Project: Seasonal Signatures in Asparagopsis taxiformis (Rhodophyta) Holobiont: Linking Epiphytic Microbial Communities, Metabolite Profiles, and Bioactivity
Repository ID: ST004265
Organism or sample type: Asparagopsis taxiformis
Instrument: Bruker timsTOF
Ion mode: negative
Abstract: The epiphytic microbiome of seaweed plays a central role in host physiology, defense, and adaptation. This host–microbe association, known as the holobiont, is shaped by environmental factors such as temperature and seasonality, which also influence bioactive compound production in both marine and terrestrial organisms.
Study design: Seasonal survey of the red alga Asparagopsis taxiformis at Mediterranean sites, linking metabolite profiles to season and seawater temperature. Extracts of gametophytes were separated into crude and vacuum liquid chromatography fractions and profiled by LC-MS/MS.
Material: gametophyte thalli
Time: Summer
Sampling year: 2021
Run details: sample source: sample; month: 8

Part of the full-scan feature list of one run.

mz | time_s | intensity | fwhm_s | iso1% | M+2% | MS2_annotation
160.8428 | 26 | 1.5e4 | 7 | - | - |
175.0249 | 26 | 1.5e4 | 5 | - | - |
162.8405 | 26 | 8.1e3 | 9 | - | - |
193.0717 | 26 | 7.2e3 | 11 | - | - |
206.7892 | 26 | 6.7e3 | 14 | - | - |
253.0930 | 28 | 1.7e6 | 14 | 10 | 2 |
182.8249 | 28 | 6.3e5 | 9 | - | - |
141.0169 | 28 | 4.7e5 | 9 | - | - |
184.8228 | 28 | 3.3e5 | 11 | - | - |
180.8270 | 28 | 3.2e5 | 11 | - | - |
138.8751 | 28 | 2.9e5 | 9 | - | - |
136.8774 | 28 | 2.0e5 | 9 | - | - |
124.9914 | 28 | 1.8e5 | 11 | 3 | 5 |
313.1142 | 28 | 1.1e5 | 13 | - | - | C11H21O10-
116.9724 | 28 | 1.1e5 | 7 | - | - |
223.0201 | 28 | 1.1e5 | 7 | 7 | - |
127.0015 | 28 | 7.3e4 | 13 | - | - |
240.7835 | 28 | 7.0e4 | 5 | - | - |
140.8725 | 28 | 6.5e4 | 7 | - | - |
286.7311 | 28 | 6.0e4 | 7 | - | - |
284.7332 | 28 | 5.9e4 | 7 | - | - |
242.7812 | 28 | 5.2e4 | 5 | - | - |
198.9755 | 28 | 4.7e4 | 5 | - | - |
305.0232 | 28 | 4.2e4 | 5 | - | - |
299.0987 | 28 | 4.1e4 | 16 | - | - |
196.8337 | 28 | 3.9e4 | 5 | - | - |
118.9694 | 28 | 3.7e4 | 7 | - | - |
244.9229 | 28 | 3.4e4 | 7 | - | - |
242.9250 | 28 | 3.3e4 | 7 | - | - |
238.7857 | 28 | 3.3e4 | 5 | - | - |
344.6896 | 28 | 3.1e4 | 5 | - | - |
220.8784 | 28 | 3.1e4 | 5 | - | - |
145.0143 | 28 | 2.7e4 | 7 | - | - |
298.7421 | 28 | 2.7e4 | 5 | - | - |
209.0044 | 28 | 2.7e4 | 7 | - | - |
280.9789 | 28 | 2.6e4 | 5 | - | - |
494.8823 | 28 | 2.5e4 | 7 | - | - |
540.8308 | 28 | 2.5e4 | 5 | - | - |
300.7398 | 28 | 2.5e4 | 5 | - | - |
538.8328 | 28 | 2.4e4 | 5 | - | - |
218.8802 | 28 | 2.4e4 | 5 | - | - |
194.8361 | 28 | 2.3e4 | 5 | - | - |
228.8975 | 28 | 2.0e4 | 7 | - | - |
282.7353 | 28 | 1.9e4 | 5 | - | - |
288.7290 | 28 | 1.9e4 | 5 | - | - |
226.8994 | 28 | 1.9e4 | 7 | - | - |
201.9908 | 28 | 1.8e4 | 14 | - | - |
199.9929 | 28 | 1.7e4 | 7 | - | - |
102.9569 | 28 | 1.7e4 | 7 | - | - |
198.8308 | 28 | 1.5e4 | 5 | - | - |
324.9279 | 28 | 1.5e4 | 5 | - | - |
200.9725 | 28 | 1.5e4 | 5 | - | - |
326.9261 | 28 | 1.4e4 | 5 | - | - |
300.8836 | 28 | 1.3e4 | 9 | - | - |
291.0074 | 28 | 1.2e4 | 7 | - | - |
218.7890 | 28 | 1.2e4 | 9 | - | - |
598.7874 | 28 | 1.2e4 | 5 | - | - |
448.9354 | 28 | 1.1e4 | 7 | - | - |
277.0059 | 28 | 1.0e4 | 11 | - | - |
152.9366 | 28 | 9.0e3 | 9 | - | - |
220.7867 | 28 | 8.6e3 | 9 | - | - |
536.8345 | 28 | 8.5e3 | 7 | - | - |
230.9074 | 28 | 8.0e3 | 7 | - | - |
330.8071 | 28 | 7.4e3 | 7 | - | - |
154.9337 | 28 | 7.4e3 | 9 | - | - |
128.0353 | 28 | 7.2e3 | 9 | - | - |
250.7390 | 28 | 7.1e3 | 17 | - | - |
258.9842 | 28 | 7.1e3 | 11 | - | - |
264.7366 | 28 | 6.3e3 | 9 | - | - |
104.9539 | 28 | 5.5e3 | 7 | - | - |
262.7387 | 28 | 5.4e3 | 9 | - | - |
252.7372 | 28 | 4.8e3 | 17 | - | - |
260.9814 | 28 | 4.0e3 | 11 | - | - |
294.6893 | 28 | 4.0e3 | 19 | - | - |
126.9049 | 30 | 1.2e6 | 7 | - | - |
333.0192 | 30 | 5.3e5 | 9 | 10 | 95 |
289.0698 | 30 | 2.8e5 | 9 | 11 | 34 |
436.9251 | 30 | 2.7e5 | 7 | 10 | 49 |
392.9753 | 30 | 2.5e5 | 7 | 11 | 25 |
390.9775 | 30 | 1.9e5 | 7 | 11 | - |
434.9270 | 30 | 1.4e5 | 7 | 11 | - |
160.9219 | 30 | 1.3e5 | 7 | - | - |
162.9199 | 30 | 1.2e5 | 7 | - | - |
347.0282 | 30 | 7.2e4 | 7 | 10 | 64 |
163.8965 | 30 | 5.9e4 | 7 | - | - |
691.0255 | 30 | 5.7e4 | 7 | 20 | 51 |
318.7411 | 30 | 5.7e4 | 5 | - | - |
165.8944 | 30 | 5.6e4 | 9 | - | - |
320.7389 | 30 | 5.4e4 | 5 | - | - |
470.9330 | 30 | 5.0e4 | 5 | - | - |
366.7276 | 30 | 4.7e4 | 5 | - | - |
381.0055 | 30 | 4.4e4 | 7 | - | - |
647.0759 | 30 | 4.2e4 | 7 | 21 | 27 |
228.8134 | 30 | 4.1e4 | 7 | - | - |
371.0722 | 30 | 3.9e4 | 7 | - | - |
230.8112 | 30 | 3.8e4 | 7 | - | - |
518.9198 | 30 | 3.7e4 | 5 | - | - |
516.9214 | 30 | 3.4e4 | 5 | - | - |
689.0272 | 30 | 3.0e4 | 7 | - | - |
645.0780 | 30 | 2.8e4 | 7 | - | - |
364.7296 | 30 | 2.6e4 | 5 | - | - |
148.9043 | 30 | 2.6e4 | 9 | - | - |
146.9063 | 30 | 2.5e4 | 9 | - | - |
322.7372 | 30 | 2.3e4 | 5 | - | - |
110.9758 | 30 | 2.3e4 | 7 | - | - |
274.7916 | 30 | 1.9e4 | 5 | - | - |
316.7434 | 30 | 1.9e4 | 5 | - | - |
276.7898 | 30 | 1.5e4 | 5 | - | - |
354.9989 | 30 | 1.4e4 | 13 | - | - |
356.9969 | 30 | 1.3e4 | 13 | - | - |
373.0695 | 30 | 1.3e4 | 7 | - | - |
492.8851 | 30 | 1.2e4 | 7 | - | - |
130.8902 | 30 | 1.1e4 | 7 | - | - |
124.0074 | 30 | 1.1e4 | 7 | - | - |
119.9470 | 30 | 1.1e4 | 7 | - | - |
196.8861 | 30 | 1.1e4 | 11 | - | - |
117.0192 | 30 | 1.0e4 | 7 | - | - |
211.8830 | 30 | 1.0e4 | 5 | - | - |
601.1288 | 30 | 1.0e4 | 7 | - | - |
351.0217 | 30 | 8.8e3 | 7 | - | - |
143.9914 | 30 | 8.4e3 | 7 | - | - |
168.0333 | 30 | 8.4e3 | 9 | - | - |
106.9808 | 30 | 8.1e3 | 11 | - | - |
184.8644 | 30 | 7.9e3 | 7 | - | - |
276.7488 | 30 | 6.7e3 | 7 | - | - |
360.8412 | 30 | 6.7e3 | 7 | - | - |
316.0891 | 30 | 6.6e3 | 7 | - | - |
358.8438 | 30 | 6.3e3 | 9 | - | - |
587.1203 | 30 | 6.2e3 | 7 | - | - |
380.7450 | 30 | 5.7e3 | 7 | - | - |
357.0574 | 30 | 5.4e3 | 7 | - | - |
589.1186 | 30 | 5.1e3 | 7 | - | - |
332.8043 | 30 | 4.7e3 | 7 | - | - |
469.0301 | 30 | 4.3e3 | 9 | - | - |
496.9496 | 30 | 4.3e3 | 7 | - | - |
302.9331 | 30 | 4.3e3 | 11 | - | - |
494.9503 | 30 | 3.7e3 | 9 | - | - |
368.9996 | 30 | 3.2e3 | 9 | - | - |
447.0344 | 30 | 3.1e3 | 7 | - | - |
243.0988 | 30 | 3.1e3 | 7 | - | - |
138.0228 | 30 | 2.7e3 | 9 | - | - |
172.8430 | 32 | 2.2e6 | 7 | 1 | 49 |
218.8312 | 32 | 1.5e6 | 7 | - | - |
220.8292 | 32 | 1.2e6 | 7 | - | - |
170.8450 | 32 | 1.1e6 | 7 | - | - |
216.8329 | 32 | 5.9e5 | 5 | - | - |
264.8192 | 32 | 3.6e5 | 5 | - | - |
262.8212 | 32 | 3.5e5 | 7 | - | - |
214.8349 | 32 | 2.9e5 | 5 | - | - |
266.8177 | 32 | 1.7e5 | 7 | - | - |
310.8076 | 32 | 4.7e4 | 7 | - | - |
128.8932 | 32 | 4.6e4 | 7 | - | - |
417.0869 | 32 | 4.1e4 | 9 | 26 | 18 |
507.1933 | 32 | 3.8e4 | 9 | 22 | - |
283.0290 | 32 | 2.6e4 | 13 | 18 | 13 |
356.9876 | 32 | 2.3e4 | 9 | 20 | - |
311.0398 | 32 | 2.1e4 | 9 | 22 | 45 |
499.0900 | 32 | 1.8e4 | 9 | 31 | - |
198.8837 | 32 | 1.5e4 | 11 | - | - |
529.1634 | 32 | 1.1e4 | 7 | - | - |
208.9107 | 32 | 1.1e4 | 9 | - | - |
438.9899 | 32 | 1.1e4 | 11 | - | - |
242.8336 | 32 | 1.0e4 | 11 | - | - |
436.9919 | 32 | 1.0e4 | 9 | - | - |
609.0946 | 32 | 9.5e3 | 7 | - | - |
393.0427 | 32 | 9.0e3 | 11 | - | - |
414.9457 | 32 | 8.6e3 | 9 | - | - |
581.0914 | 32 | 8.2e3 | 7 | - | - |
565.1468 | 32 | 7.9e3 | 9 | - | - |
589.1932 | 32 | 6.4e3 | 9 | - | - |
520.9934 | 32 | 6.4e3 | 7 | - | - |
240.8350 | 32 | 6.4e3 | 7 | - | - |
559.0977 | 32 | 6.3e3 | 7 | - | - |
244.8314 | 32 | 6.3e3 | 7 | - | - |
412.9482 | 32 | 6.3e3 | 11 | - | - |
475.0459 | 32 | 5.6e3 | 11 | - | - |
458.8962 | 32 | 5.5e3 | 7 | - | - |
365.0316 | 32 | 5.4e3 | 11 | - | - |
485.0741 | 32 | 5.3e3 | 11 | - | - |
200.8813 | 32 | 5.0e3 | 9 | - | - |
304.9319 | 32 | 4.9e3 | 11 | - | - |
118.9114 | 32 | 4.7e3 | 7 | - | - |
540.8976 | 32 | 4.6e3 | 7 | - | - |
518.9949 | 32 | 4.5e3 | 9 | - | - |
395.0401 | 32 | 4.4e3 | 11 | - | - |
355.9903 | 32 | 4.3e3 | 7 | - | - |
258.8116 | 32 | 3.5e3 | 7 | - | - |
477.0431 | 32 | 3.1e3 | 9 | - | - |
335.0840 | 33 | 8.6e4 | 11 | 25 | 17 |
176.9812 | 33 | 2.8e4 | 11 | 18 | 46 |
321.0683 | 33 | 2.0e4 | 11 | 23 | - |
222.9285 | 33 | 1.9e4 | 9 | - | - |
220.9305 | 33 | 1.9e4 | 9 | - | - |
192.9588 | 33 | 1.4e4 | 9 | - | - |
477.0961 | 33 | 1.4e4 | 7 | - | - |
311.0507 | 33 | 1.3e4 | 11 | - | - |
236.9082 | 33 | 1.3e4 | 9 | - | - |
403.0711 | 33 | 1.3e4 | 11 | 29 | - |
238.9061 | 33 | 1.1e4 | 9 | - | - |
299.0066 | 33 | 1.1e4 | 11 | - | - |
364.9401 | 33 | 8.4e3 | 9 | - | - |
162.9655 | 33 | 7.7e3 | 13 | - | - |
318.9935 | 33 | 7.5e3 | 11 | - | - |
269.0131 | 33 | 7.4e3 | 12 | - | - |
493.0741 | 33 | 6.8e3 | 9 | - | - |
206.9148 | 33 | 6.1e3 | 9 | - | - |
362.9421 | 33 | 6.0e3 | 9 | - | - |
411.0820 | 33 | 5.6e3 | 9 | - | - |
463.0805 | 33 | 5.3e3 | 9 | - | - |
214.8610 | 33 | 5.2e3 | 7 | - | - |
206.9818 | 33 | 5.1e3 | 7 | - | - |
340.8957 | 33 | 4.7e3 | 9 | - | - |
194.9558 | 33 | 4.2e3 | 7 | - | - |
320.9908 | 33 | 3.7e3 | 9 | - | - |
433.0634 | 33 | 3.6e3 | 9 | - | - |
164.9629 | 33 | 3.4e3 | 11 | - | - |
425.0410 | 33 | 3.2e3 | 9 | - | - |
201.0256 | 35 | 3.8e5 | 15 | 17 | 14 |
187.0099 | 35 | 7.4e4 | 13 | 18 | 13 |
343.0375 | 35 | 4.1e4 | 12 | 36 | 36 |
143.0201 | 35 | 3.3e4 | 15 | 14 | - |
159.0150 | 35 | 2.7e4 | 12 | - | - |
359.0147 | 35 | 2.6e4 | 11 | 25 | - |
329.0217 | 35 | 1.7e4 | 12 | 36 | - |
344.9994 | 35 | 1.1e4 | 12 | 24 | - |
301.0269 | 35 | 1.0e4 | 11 | - | - |
129.0045 | 35 | 6.6e3 | 12 | - | - |
144.9992 | 35 | 6.4e3 | 9 | - | - |
284.9916 | 35 | 5.1e3 | 9 | - | - |
315.0060 | 35 | 5.1e3 | 8 | - | - |
287.0114 | 35 | 4.9e3 | 9 | - | - |
351.0613 | 35 | 4.7e3 | 10 | - | - |
275.0750 | 35 | 3.4e3 | 9 | - | - |
303.0246 | 35 | 3.3e3 | 9 | - | - |
178.9435 | 35 | 3.0e3 | 7 | - | - |
101.0094 | 35 | 2.7e3 | 15 | - | - |
217.0032 | 37 | 1.8e5 | 19 | 7 | 2 |
202.9876 | 37 | 3.8e4 | 14 | 7 | - |
174.9925 | 37 | 2.9e4 | 17 | - | - |
157.0357 | 37 | 2.0e4 | 17 | 17 | - |
172.9943 | 37 | 8.5e3 | 13 | - | - |
317.0045 | 37 | 7.5e3 | 9 | - | - |
374.9924 | 37 | 5.7e3 | 13 | - | - |
160.9769 | 37 | 5.3e3 | 16 | - | - |
188.9720 | 37 | 5.3e3 | 11 | - | - |
302.9890 | 37 | 4.2e3 | 10 | - | - |
330.9836 | 37 | 2.9e3 | 9 | - | - |
173.0133 | 39 | 6.3e3 | 23 | - | - |
180.8419 | 39 | 3.5e3 | 11 | - | - |
132.9823 | 39 | 3.2e3 | 32 | - | - |
178.8444 | 39 | 3.0e3 | 14 | - | - |
220.9962 | 40 | 4.3e3 | 16 | - | - |
158.9977 | 40 | 3.6e3 | 17 | - | - |
142.9174 | 44 | 3.9e3 | 15 | - | - |
140.9191 | 44 | 3.9e3 | 30 | - | - |
256.9025 | 155 | 3.2e3 | 105 | - | - |
176.9361 | 188 | 7.1e3 | 123 | - | - |
141.0170 | 224 | 4.0e3 | 277 | - | - |
420.1876 | 257 | 3.0e3 | 6 | - | - |
222.9151 | 263 | 4.4e3 | 199 | - | - |
242.1763 | 287 | 5.0e3 | 11 | - | - |
236.0962 | 298 | 6.4e3 | 8 | - | - |
181.1345 | 302 | 3.3e3 | 9 | - | - |
301.0523 | 312 | 2.6e3 | 26 | - | - |
261.0598 | 316 | 3.9e3 | 30 | - | - |
221.0672 | 316 | 3.9e3 | 30 | - | - |
239.0777 | 317 | 2.1e4 | 32 | - | - |
240.0789 | 324 | 3.5e3 | 29 | - | - |
418.1998 | 325 | 1.3e5 | 8 | 24 | 3 |
440.1818 | 325 | 8.3e3 | 9 | 23 | - |
480.1740 | 325 | 3.0e3 | 8 | - | - |
293.1759 | 329 | 1.4e5 | 6 | 19 | 3 | C17H25O4-
236.1054 | 329 | 4.5e4 | 6 | 15 | - |
221.1545 | 329 | 2.7e4 | 6 | 16 | - |
157.1235 | 329 | 8.2e3 | 7 | - | - |
315.1576 | 329 | 8.1e3 | 6 | - | - |
461.1150 | 329 | 3.3e3 | 5 | - | - |
220.1467 | 330 | 1.3e4 | 7 | - | - |
355.1505 | 330 | 4.5e3 | 6 | - | - |
309.1710 | 333 | 3.3e3 | 13 | - | - |
394.8510 | 343 | 3.1e3 | 170 | - | - |
144.9755 | 346 | 5.0e3 | 64 | - | - |
194.9059 | 353 | 5.9e3 | 181 | - | - |
206.9500 | 356 | 1.0e4 | 166 | - | - |
335.2231 | 363 | 1.1e4 | 14 | 22 | - |
100.9857 | 366 | 5.2e3 | 128 | - | - |
171.1390 | 366 | 4.3e3 | 7 | - | - |
328.8799 | 366 | 3.5e3 | 176 | - | - |
337.2380 | 367 | 2.8e3 | 10 | - | - |
209.1548 | 368 | 4.3e3 | 9 | - | - |
350.8703 | 368 | 3.4e3 | 97 | - | - |
506.8322 | 368 | 3.4e3 | 69 | - | - |
277.1812 | 371 | 5.1e3 | 7 | - | - |
204.9133 | 372 | 4.0e3 | 133 | - | - |
294.9040 | 374 | 1.2e4 | 94 | - | - |
206.1550 | 374 | 5.8e3 | 7 | - | - |
228.9319 | 375 | 1.6e4 | 136 | - | - |
235.1216 | 376 | 3.4e4 | 6 | 16 | - |
188.9394 | 376 | 2.6e4 | 190 | - | - |
221.1547 | 376 | 2.2e4 | 6 | 18 | - |
292.1921 | 376 | 1.5e4 | 6 | 19 | - | C17H26NO3-
140.9782 | 376 | 3.9e3 | 144 | - | - |
416.8417 | 380 | 3.0e3 | 94 | - | - |
440.8604 | 381 | 4.8e3 | 93 | - | - |
334.8965 | 382 | 1.3e4 | 97 | - | - |
312.9143 | 383 | 6.9e3 | 116 | - | - |
241.2173 | 383 | 3.8e3 | 28 | - | - |
310.8778 | 383 | 3.2e3 | 97 | - | - |
162.9600 | 386 | 3.6e3 | 126 | - | - |
244.9060 | 387 | 3.0e3 | 102 | - | - |
259.1915 | 389 | 1.7e4 | 44 | 17 | - |
400.8681 | 389 | 1.2e4 | 92 | - | - |
277.1844 | 390 | 1.4e4 | 12 | 20 | - |
122.9676 | 393 | 9.3e3 | 179 | - | - |
527.2526 | 397 | 6.3e3 | 7 | - | - |
445.1863 | 398 | 3.2e4 | 6 | 27 | - |
771.3377 | 398 | 1.5e4 | 6 | 49 | - |
265.1081 | 398 | 1.2e4 | 9 | 19 | - |
431.1708 | 398 | 3.9e3 | 6 | - | - |
421.1413 | 398 | 3.8e3 | 9 | - | - |
115.0400 | 398 | 3.7e3 | 8 | - | - |
145.0506 | 399 | 7.3e3 | 9 | - | - |
425.1580 | 399 | 5.3e3 | 6 | - | - |
265.1479 | 401 | 4.0e4 | 6 | 13 | - |
297.1529 | 401 | 2.7e4 | 11 | 23 | - |
385.1654 | 401 | 5.5e3 | 12 | 28 | - |
334.2050 | 402 | 2.9e3 | 6 | - | - |
409.2264 | 404 | 1.0e4 | 8 | 22 | - |
291.1998 | 405 | 1.4e4 | 8 | 16 | - |
335.2227 | 409 | 7.7e3 | 10 | - | - |
594.9631 | 412 | 5.2e3 | 6 | - | - |
355.2491 | 413 | 2.7e3 | 4 | - | - |
311.1688 | 414 | 9.8e4 | 9 | 22 | 5 | C17H27O3S-
270.1406 | 414 | 4.7e3 | 7 | - | - |
563.0895 | 414 | 2.8e3 | 8 | - | - |
351.1612 | 415 | 5.4e3 | 10 | - | - |
457.1255 | 415 | 4.9e3 | 10 | 24 | - |
435.1435 | 415 | 3.6e3 | 9 | - | - |
309.1742 | 418 | 2.0e4 | 6 | 17 | - |
385.1784 | 419 | 3.6e3 | 5 | - | - |
305.2158 | 421 | 6.3e3 | 13 | - | - |
274.1815 | 421 | 4.4e3 | 6 | - | - |
481.2573 | 424 | 8.0e3 | 7 | - | - |
335.2229 | 424 | 6.0e3 | 12 | - | - |
555.2848 | 425 | 1.8e5 | 7 | 28 | 9 |
277.1488 | 425 | 5.1e4 | 7 | 29 | - |
577.2672 | 425 | 2.7e4 | 7 | 30 | - |
599.2487 | 425 | 1.5e4 | 8 | 29 | - |
199.1705 | 425 | 1.2e4 | 7 | - | - |
639.2409 | 425 | 9.8e3 | 7 | 32 | - |
705.2130 | 425 | 5.7e3 | 7 | - | - |
637.2876 | 425 | 3.6e3 | 7 | - | - |
659.2691 | 425 | 3.0e3 | 8 | - | - |
745.2047 | 425 | 2.6e3 | 8 | - | - |
353.2009 | 427 | 1.2e4 | 7 | - | - |
325.1845 | 429 | 7.3e4 | 9 | 22 | 6 |
312.2550 | 429 | 5.8e3 | 6 | - | - |
471.1413 | 429 | 3.7e3 | 10 | - | - |
449.1591 | 429 | 3.2e3 | 9 | - | - |
519.2640 | 429 | 2.8e3 | 6 | - | - |
483.2729 | 430 | 2.4e4 | 6 | 26 | - | LPG 16:0, C22H45O9P [M-H]-
397.2264 | 430 | 7.8e3 | 5 | - | - |
365.1748 | 430 | 6.0e3 | 6 | - | - |
505.2541 | 430 | 3.8e3 | 5 | - | - |
563.2892 | 430 | 3.4e3 | 5 | - | - |
235.1342 | 432 | 2.0e4 | 6 | - | - |
362.2368 | 432 | 5.9e3 | 5 | - | - |
607.3154 | 432 | 3.1e3 | 5 | - | - |
293.1789 | 433 | 2.3e4 | 6 | 17 | - |
441.2531 | 433 | 4.8e3 | 5 | - | - |
651.3419 | 433 | 3.3e3 | 7 | - | - |
421.2265 | 434 | 9.1e4 | 6 | 23 | 6 |
443.2087 | 434 | 4.8e3 | 5 | - | - |
483.2007 | 434 | 2.8e3 | 5 | - | - |
284.1568 | 436 | 6.1e3 | 6 | - | - |
326.2703 | 436 | 4.6e3 | 6 | - | - |
283.2277 | 437 | 3.4e3 | 7 | - | - |
319.2305 | 437 | 3.3e3 | 12 | - | - |
339.1999 | 445 | 4.1e4 | 10 | 21 | 6 |
379.1919 | 445 | 3.0e3 | 8 | - | - |
299.2594 | 446 | 4.6e3 | 12 | - | - |
225.1859 | 447 | 6.2e3 | 7 | - | - |
653.3013 | 448 | 5.8e3 | 6 | - | - |
602.3471 | 448 | 4.0e3 | 6 | - | - |
337.2057 | 450 | 8.7e3 | 6 | - | - |
653.3757 | 451 | 2.9e4 | 6 | 35 | 6 |
287.2229 | 451 | 1.6e4 | 58 | 21 | - |
713.3966 | 451 | 1.5e4 | 7 | 40 | - |
675.3569 | 451 | 1.1e4 | 7 | 34 | - |
697.3394 | 451 | 5.2e3 | 7 | - | - |
699.3802 | 451 | 4.7e3 | 9 | - | - |
515.4060 | 452 | 2.9e3 | 6 | - | - |
213.1860 | 453 | 4.9e3 | 7 | - | - |
583.3165 | 453 | 3.0e3 | 4 | - | - |
719.3674 | 455 | 5.4e3 | 6 | 42 | - |
381.2311 | 457 | 6.9e3 | 5 | - | - |
473.2821 | 458 | 1.6e4 | 6 | 29 | - |
297.2434 | 462 | 2.3e4 | 8 | 22 | - |
554.3462 | 463 | 7.7e3 | 7 | - | - |
425.2572 | 463 | 3.5e3 | 4 | - | - |
